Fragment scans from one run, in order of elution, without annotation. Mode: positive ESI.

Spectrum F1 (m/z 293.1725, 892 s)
strong (>30%): 293.175
medium (5-30%): 91.054 177.057 176.067 149.022 229.015 145.028
weak (<5%): 163.113 278.063 98.063 187.085 165.064 82.982 117.038

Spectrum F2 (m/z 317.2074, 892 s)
strong (>30%): 158.117 86.098
medium (5-30%): 186.107 132.099 186.024 69.075 168.077
weak (<5%): 130.066 140.076 124.043 237.061 193.052 90.057

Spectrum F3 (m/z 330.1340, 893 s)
strong (>30%): 192.100 330.130
medium (5-30%): 164.107 136.077 176.071 284.131 216.105 190.087 134.059 164.070 262.104 121.030 91.056
weak (<5%): 218.082

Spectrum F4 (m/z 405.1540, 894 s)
strong (>30%): 357.131 167.068 297.104 325.100 203.069 387.090 161.060 175.086
medium (5-30%): 265.085 307.108 255.104 194.074 277.069 167.078

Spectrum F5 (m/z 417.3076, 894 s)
strong (>30%): 241.157 72.084 231.175 249.053
medium (5-30%): 288.113 231.163 170.085 267.073 267.108 132.104 137.063 265.090 252.103 110.067

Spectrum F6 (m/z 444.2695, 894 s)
strong (>30%): 214.111 164.106 403.081 86.098 186.112 297.136 233.163 327.180
medium (5-30%): 184.053 279.132 251.123 426.122 232.094 385.071

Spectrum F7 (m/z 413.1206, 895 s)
strong (>30%): 413.120
medium (5-30%): 395.112 308.134 395.093 156.064 167.065 269.042
weak (<5%): 70.063 92.054 249.104 238.139 168.099

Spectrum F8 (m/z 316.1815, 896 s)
strong (>30%): 167.070
medium (5-30%): 281.144 229.024 138.065 151.041 86.099 209.078 185.033 280.130 69.068 132.105 288.155 270.169 149.064

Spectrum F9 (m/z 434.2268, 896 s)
strong (>30%): 416.243 72.084 416.222 370.203 335.112 222.113 416.119 175.074 283.046 124.076 278.108 266.113 149.079 255.112

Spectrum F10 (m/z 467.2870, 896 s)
strong (>30%): 213.128 183.148 196.140 70.067 239.137 449.303 241.157
medium (5-30%): 302.159 297.086 275.081 449.226 234.110 225.059 214.079

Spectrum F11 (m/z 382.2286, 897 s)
strong (>30%): 110.059 138.054 364.183 223.141 86.094 147.119 239.121
medium (5-30%): 166.083 82.066 132.104 119.084 322.193 172.040 70.067

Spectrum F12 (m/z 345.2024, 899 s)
strong (>30%): 345.199 86.099 225.087 155.070 159.088 151.077
medium (5-30%): 153.065 203.089 135.119 95.088 158.094 81.037 245.183 91.052

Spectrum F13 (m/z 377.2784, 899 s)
strong (>30%): 260.098 274.101 272.110 295.068 176.047 159.077 234.182 212.097 197.095 84.042
medium (5-30%): 116.064 225.167 129.068 93.074

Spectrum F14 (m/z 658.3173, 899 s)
strong (>30%): 368.164 515.221 299.109 327.106 240.099 487.230
medium (5-30%): 144.101 239.115 101.075 129.064 248.139 237.097 515.255 257.119

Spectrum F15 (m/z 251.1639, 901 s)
strong (>30%): 137.062 173.059 91.052
medium (5-30%): 175.115 159.075 65.042 103.001 77.041 191.080 161.095 159.016 131.048 161.056 131.004

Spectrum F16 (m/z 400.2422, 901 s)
strong (>30%): 86.098 189.123 184.130
medium (5-30%): 365.111 212.125 382.199 382.268 116.064 212.140 194.129 130.076 202.051 194.119
weak (<5%): 81.039

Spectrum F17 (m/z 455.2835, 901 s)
strong (>30%): 86.098 245.189 183.115 227.178
medium (5-30%): 199.181 296.214 116.070 70.067 324.187 211.104 197.121 340.223 437.254 117.072

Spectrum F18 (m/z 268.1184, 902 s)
strong (>30%): 166.047 222.109 180.067
medium (5-30%): 126.054 124.041 134.062 154.050 94.065 137.020 140.055 77.042 110.059 106.063 206.092

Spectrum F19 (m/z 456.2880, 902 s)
strong (>30%): 86.096 211.050 70.067 410.157 87.102 239.059 237.125
medium (5-30%): 137.059 239.043 183.117 256.077 438.194 412.162 178.045

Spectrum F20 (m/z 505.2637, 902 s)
strong (>30%): 487.207 283.126 355.153 344.162 372.173 279.081 191.086
medium (5-30%): 274.118 112.079 243.118 193.094 451.154 181.044 298.124

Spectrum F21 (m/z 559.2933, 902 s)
strong (>30%): 559.287 187.110
medium (5-30%): 188.110 541.249 513.201 442.181 187.098 389.129 295.092 242.106 235.171 116.069
weak (<5%): 254.137 200.073

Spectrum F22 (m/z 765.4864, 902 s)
strong (>30%): 381.250 282.182 676.424
medium (5-30%): 385.245 676.454 211.145 183.148 765.487 171.114 296.195
weak (<5%): 407.221 391.197 84.082 406.219

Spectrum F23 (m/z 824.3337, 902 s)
strong (>30%): 406.233 209.080
medium (5-30%): 191.071 625.311 417.166 309.173 263.090 181.056 385.150 537.220 513.239 406.263 806.428 794.319

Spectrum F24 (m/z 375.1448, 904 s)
strong (>30%): 285.109 327.121 253.085
medium (5-30%): 137.060 238.070 193.068 309.108 375.143 225.088 282.089 297.111 227.074 161.058 243.092

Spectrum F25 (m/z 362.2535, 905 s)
strong (>30%): 291.195 309.206 262.095 251.175 273.179 135.081 131.082 316.134
medium (5-30%): 155.104 137.092 344.117 173.130 233.146 195.138

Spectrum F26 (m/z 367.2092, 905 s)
strong (>30%): 367.207 294.147
medium (5-30%): 279.118 264.096 181.049 278.123
weak (<5%): 264.088 217.097 349.191 321.161 144.104 252.091 245.091 208.139

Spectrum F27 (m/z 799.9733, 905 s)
strong (>30%): 791.473
medium (5-30%): 147.102 555.280 791.970 791.422 73.066 688.260 775.454 365.089 438.206 75.048 57.039
weak (<5%): 782.264 745.415

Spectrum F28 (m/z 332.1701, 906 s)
strong (>30%): 157.089 139.074 111.080 240.157 314.272
medium (5-30%): 55.060 119.090 314.152 296.257 254.086 73.066 95.092 212.158 112.112

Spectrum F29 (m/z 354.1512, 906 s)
strong (>30%): 336.127 138.090 176.108 318.243 354.150 223.116
medium (5-30%): 195.106 300.227 292.133 160.067 268.096 202.083 177.086 167.123

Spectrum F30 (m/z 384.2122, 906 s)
strong (>30%): 140.070 70.068 112.078 86.099
medium (5-30%): 253.153 384.211 225.165 116.072 251.172 354.181 152.104 128.103 336.117 140.101

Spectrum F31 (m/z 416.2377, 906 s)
strong (>30%): 86.099 200.130 398.121 398.151 282.113 242.145 398.307 216.087 268.135
medium (5-30%): 146.055 72.085 129.050 215.092 212.046

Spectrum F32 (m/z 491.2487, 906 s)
strong (>30%): 267.135 197.125 445.241
medium (5-30%): 120.080 235.139 225.121 328.128 473.221 189.086 473.094 353.086 277.099 237.058
weak (<5%): 139.044

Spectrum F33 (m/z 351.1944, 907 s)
strong (>30%): 178.084 132.079 278.147 200.129 121.065
medium (5-30%): 336.195 262.123 77.042 151.076 263.142 305.120 264.147 279.136 237.160

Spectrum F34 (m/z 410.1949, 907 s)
strong (>30%): 410.198
medium (5-30%): 251.138 163.082 235.157 130.062 224.078 142.075 79.056 279.117 238.193 222.070 168.083 364.147 86.098

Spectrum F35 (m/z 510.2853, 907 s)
strong (>30%): 320.257 395.237 510.285 86.095 338.266 474.189 338.286 492.204 238.049 225.130 367.240
medium (5-30%): 320.267 116.074 238.179

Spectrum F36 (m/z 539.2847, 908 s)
strong (>30%): 539.285 217.132 283.056 283.140 245.120
medium (5-30%): 136.075 295.164 70.066 147.068 493.250 224.066 197.187 177.053 120.080

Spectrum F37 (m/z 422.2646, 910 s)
strong (>30%): 422.261 244.093
medium (5-30%): 379.147 263.179 211.140 309.185 143.075 168.138 198.068 243.085 279.141 376.167 206.080 72.084

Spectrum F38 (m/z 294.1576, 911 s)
strong (>30%): 248.151 276.202
medium (5-30%): 230.122 135.028 165.069 276.146 151.105 164.112 164.057 163.085 146.056 136.077 121.069 201.048

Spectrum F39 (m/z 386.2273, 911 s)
strong (>30%): 211.051 239.040 155.060
medium (5-30%): 211.139 183.052 143.081 257.055 183.059 211.154 340.106 340.085 156.046 298.042 144.100

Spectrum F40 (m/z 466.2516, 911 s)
strong (>30%): 466.251
medium (5-30%): 353.166 242.154 307.180 144.104 448.268 241.161 321.169 448.170 136.075 240.084 264.135 248.068 420.148

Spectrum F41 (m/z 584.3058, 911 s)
strong (>30%): 213.121 584.308
medium (5-30%): 469.248 70.067 86.098 372.185 356.167 524.209 116.076 294.158 254.084 137.066 540.225 235.135

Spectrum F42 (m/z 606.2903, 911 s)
strong (>30%): 606.293
medium (5-30%): 509.239 562.306 509.284 265.075
weak (<5%): 491.226 361.085 588.176 213.120 475.193 412.196 381.116 362.128 308.171

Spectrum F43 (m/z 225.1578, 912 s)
strong (>30%): 209.030 192.998
medium (5-30%): 165.142 125.075 169.086 162.949 141.101 120.989 191.026 177.143 80.045 207.147 195.090 166.980

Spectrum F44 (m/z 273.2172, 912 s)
strong (>30%): 86.098 160.134
medium (5-30%): 69.072 199.180
weak (<5%): 273.221

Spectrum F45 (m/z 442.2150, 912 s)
strong (>30%): 154.086 378.145 86.095 396.147 172.071 287.169 396.193 311.080 116.070
medium (5-30%): 182.082 169.052 112.038 424.190 406.190

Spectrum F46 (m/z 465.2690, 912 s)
strong (>30%): 241.155 465.263 144.102
medium (5-30%): 70.066 322.176 401.118 294.176 378.127 197.134 291.114
weak (<5%): 334.133 249.154 219.064 138.058

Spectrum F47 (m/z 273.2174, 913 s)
strong (>30%): 86.098 160.134
medium (5-30%): 69.072
weak (<5%): 273.216 199.181

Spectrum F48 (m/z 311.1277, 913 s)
strong (>30%): 84.961 283.129 265.121 207.023 91.057
medium (5-30%): 79.057 293.210 105.074 133.100 93.073 73.050 70.067 115.060
weak (<5%): 67.054

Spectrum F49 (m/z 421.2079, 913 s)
strong (>30%): 378.154 243.089
medium (5-30%): 198.065 244.099 379.171 172.089
weak (<5%): 403.233 199.078 257.102 233.054 403.280 403.135 214.090 170.072

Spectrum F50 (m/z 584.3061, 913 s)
strong (>30%): 213.124
medium (5-30%): 317.069 566.228 566.176 326.212 86.096 70.068 243.096 543.254 375.134
weak (<5%): 229.156 379.154 356.185 196.057

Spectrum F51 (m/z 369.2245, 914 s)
strong (>30%): 369.219
medium (5-30%): 351.212 265.120
weak (<5%): 351.083 295.148 237.051 252.116 328.100 198.129 195.096 147.072 316.129 134.094 284.113

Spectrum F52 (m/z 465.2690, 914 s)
strong (>30%): 241.150 144.102
medium (5-30%): 70.068 322.187 241.179 335.107 239.124 424.190
weak (<5%): 165.071 158.120 87.100 86.098 290.150 197.134

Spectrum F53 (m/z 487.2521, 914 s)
strong (>30%): 487.250
medium (5-30%): 116.066
weak (<5%): 86.100 381.147 362.171 195.072 292.114 391.156 376.221 269.189 123.087 86.094 225.110

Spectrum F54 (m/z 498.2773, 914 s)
strong (>30%): 498.276 270.121 383.207 296.161 355.198 158.095 168.077 185.103 156.078
medium (5-30%): 130.065 116.073 339.207 197.127 86.098

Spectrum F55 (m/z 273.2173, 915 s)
strong (>30%): 86.097 160.136
medium (5-30%): 69.072 199.178
weak (<5%): 57.066 239.074 134.090 129.072 200.054 79.055

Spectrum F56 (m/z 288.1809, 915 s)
strong (>30%): 244.138 72.084 224.158 242.171 288.183 260.114 242.090 242.109 55.059
medium (5-30%): 125.096 202.081 270.124 156.078 195.070

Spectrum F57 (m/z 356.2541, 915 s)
strong (>30%): 169.133 70.067 197.130
medium (5-30%): 160.134 338.169 259.209 292.157 86.099 72.082 169.051
weak (<5%): 169.073 185.164 247.144 201.089

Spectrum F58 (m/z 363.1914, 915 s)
strong (>30%): 72.081 170.115 120.080 166.083 99.045 152.106
medium (5-30%): 198.112 71.049 55.056 303.132 152.065 146.060 363.193 327.121

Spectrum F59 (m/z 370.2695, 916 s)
strong (>30%): 144.105 86.097 70.068 324.162
medium (5-30%): 199.187 324.177 126.060 211.140 225.130 154.088 206.086 352.166 130.071 116.066

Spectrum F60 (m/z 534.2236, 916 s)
strong (>30%): 178.087 341.150
medium (5-30%): 136.079 350.211 298.215 132.086 166.086 369.136 329.139 182.109 70.064 341.168 209.110 86.095

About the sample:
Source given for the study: vinegar
Acquired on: Agilent 5977B,  TripleTOF5600
Material: commercial vinegar
Dataset: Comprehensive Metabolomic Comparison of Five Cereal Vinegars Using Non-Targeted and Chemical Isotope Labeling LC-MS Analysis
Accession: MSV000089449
